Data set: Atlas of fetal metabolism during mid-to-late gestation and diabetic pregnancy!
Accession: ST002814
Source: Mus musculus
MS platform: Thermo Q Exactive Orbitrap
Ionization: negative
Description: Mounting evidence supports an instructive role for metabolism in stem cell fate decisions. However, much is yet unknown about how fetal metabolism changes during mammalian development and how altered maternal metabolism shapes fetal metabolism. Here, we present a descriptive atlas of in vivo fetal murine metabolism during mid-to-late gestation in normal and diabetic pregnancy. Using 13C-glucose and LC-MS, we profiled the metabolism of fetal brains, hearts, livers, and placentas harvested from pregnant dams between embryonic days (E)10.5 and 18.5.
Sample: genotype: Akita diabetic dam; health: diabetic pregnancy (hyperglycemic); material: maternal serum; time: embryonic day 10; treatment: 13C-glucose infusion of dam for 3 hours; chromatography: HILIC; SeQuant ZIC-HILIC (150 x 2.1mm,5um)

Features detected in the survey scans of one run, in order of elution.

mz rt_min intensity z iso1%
223.0379 4.47 3.2e4 - -
160.9477 4.47 2.9e4 - -
235.1199 4.47 2.4e4 - -
267.0499 4.47 1.7e4 - -
172.9563 4.52 3.5e5 - -
89.0461 4.52 3.1e5 - -
304.0511 4.52 1.2e5 - -
74.0232 4.52 9.8e4 - -
130.0917 4.52 8.0e4 - -
90.0171 4.52 7.5e4 - -
343.0616 4.52 6.7e4 - -
230.1131 4.52 6.2e4 - -
92.0434 4.52 5.8e4 - -
142.9944 4.52 4.9e4 - -
166.0302 4.52 3.0e4 - -
174.9531 4.52 2.9e4 - -
193.0702 4.52 2.9e4 - -
310.1282 4.52 2.7e4 - -
185.0439 4.52 2.0e4 - -
200.0018 4.52 1.8e4 - -
116.0781 4.52 1.5e4 - -
270.1006 4.57 1.6e5 - -
130.0680 4.57 1.1e5 - -
207.0759 4.57 9.3e4 - -
130.0799 4.57 8.2e4 - -
197.0205 4.57 7.2e4 - -
220.1176 4.57 6.6e4 - -
118.0493 4.57 6.6e4 - -
213.1118 4.57 5.8e4 - -
131.0826 4.57 5.4e4 - -
226.0739 4.57 5.4e4 - -
243.1224 4.57 5.2e4 - -
78.9939 4.57 5.2e4 - -
217.0509 4.57 4.9e4 - -
551.2042 4.57 4.9e4 - -
372.1028 4.57 4.5e4 - -
286.0895 4.57 4.4e4 - -
174.0756 4.57 3.9e4 - -
99.0050 4.57 3.5e4 - -
337.1391 4.57 2.9e4 - -
177.0323 4.57 2.9e4 - -
248.0560 4.57 2.7e4 - -
154.0605 4.57 2.7e4 - -
122.0707 4.57 2.6e4 - -
214.0689 4.57 2.5e4 - -
224.0895 4.57 2.3e4 - -
393.0705 4.57 2.1e4 - -
113.0339 4.57 2.1e4 - -
145.0124 4.57 2.1e4 - -
236.0586 4.57 2.0e4 - -
297.1516 4.57 2.0e4 - -
262.1284 4.57 1.8e4 - -
211.0963 4.57 1.8e4 - -
265.1468 4.57 1.6e4 - -
348.0895 4.63 1.3e5 - -
144.9737 4.63 1.0e5 - -
301.9991 4.63 9.9e4 - -
159.0282 4.63 9.1e4 - -
217.0815 4.63 8.8e4 1 22
467.2220 4.63 4.3e4 - -
151.0054 4.63 4.1e4 - -
200.1026 4.63 4.0e4 - -
237.0966 4.63 3.8e4 - -
148.0057 4.63 3.4e4 - -
341.1735 4.63 3.2e4 - -
670.3376 4.63 3.0e4 - -
131.0437 4.63 2.2e4 - -
183.1011 4.63 2.2e4 - -
185.0552 4.63 2.0e4 - -
94.9820 4.63 1.8e4 - -
291.0392 4.63 1.7e4 - -
275.9339 4.63 1.4e4 - -
160.0962 4.68 3.8e5 1 8
202.1069 4.68 3.6e5 1 10
158.1169 4.68 3.3e5 1 9
264.1077 4.68 3.3e5 1 11
89.0339 4.68 3.1e5 - -
306.0565 4.68 1.3e5 - -
130.1254 4.68 1.2e5 - -
308.0720 4.68 5.5e4 - -
184.0964 4.68 4.6e4 - -
95.0036 4.68 2.5e4 - -
197.9563 4.68 1.8e4 - -
187.0833 4.68 1.6e4 - -
182.9547 4.73 9.1e4 - -
130.0807 4.73 7.7e4 - -
584.3005 4.73 3.4e4 - -
181.0351 4.73 2.7e4 - -
355.1342 4.73 2.6e4 - -
298.0765 4.73 1.8e4 - -
236.0035 4.79 4.2e4 - -
231.0973 4.79 4.0e4 - -
130.1059 4.79 4.0e4 - -
123.9870 4.79 3.3e4 - -
259.0671 4.79 3.3e4 - -
213.0114 4.79 3.1e4 - -
242.0504 4.79 2.8e4 - -
150.0156 4.79 2.7e4 - -
101.9792 4.79 2.7e4 - -
280.0772 4.79 1.8e4 - -
